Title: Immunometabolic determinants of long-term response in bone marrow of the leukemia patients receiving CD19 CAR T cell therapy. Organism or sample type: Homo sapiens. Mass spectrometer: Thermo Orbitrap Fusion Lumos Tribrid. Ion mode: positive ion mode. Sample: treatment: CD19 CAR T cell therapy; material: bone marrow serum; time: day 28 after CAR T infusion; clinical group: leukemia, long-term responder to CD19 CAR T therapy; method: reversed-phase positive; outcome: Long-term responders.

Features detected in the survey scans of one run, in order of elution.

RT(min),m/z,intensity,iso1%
1.33,141.9586,2.3e6,-
1.33,277.1031,1.7e6,15
1.33,113.9636,1.2e6,-
1.33,215.0162,9.6e5,-
1.34,132.1017,6.8e5,-
1.36,132.1018,2.0e6,-
1.36,496.1493,8.7e5,-
1.36,462.1441,6.5e5,-
1.37,170.1003,4.1e6,6
1.37,438.3222,2.7e6,-
1.37,484.1256,1.3e6,-
1.37,414.3420,1.2e6,-
1.37,429.3063,1.2e6,-
1.37,139.0501,1.1e6,-
1.37,420.3116,1.1e6,-
1.37,335.1749,1.0e6,-
1.37,313.1930,1.0e6,-
1.37,460.3042,9.7e5,-
1.37,482.2859,9.2e5,-
1.37,317.2118,8.4e5,-
1.37,273.2478,7.2e5,-
1.37,362.1358,6.5e5,-
1.37,436.3249,6.3e5,-
1.38,430.2718,1.1e6,-
1.38,412.2615,7.7e5,23
1.38,178.2877,6.4e5,-
1.39,140.0681,1.7e6,-
1.39,219.0840,7.1e5,-
1.40,269.1245,2.5e6,-
1.40,162.0501,1.1e6,-
1.41,192.0325,1.4e6,-
1.41,217.0683,1.3e6,-
1.41,137.9868,1.1e6,-
1.41,203.1390,1.0e6,-
1.42,145.0495,1.0e6,-
1.42,226.0824,9.5e5,-
1.42,153.1274,8.5e5,19
1.42,128.9506,8.3e5,-
1.43,219.0977,1.1e6,-
1.43,181.0530,1.0e6,-
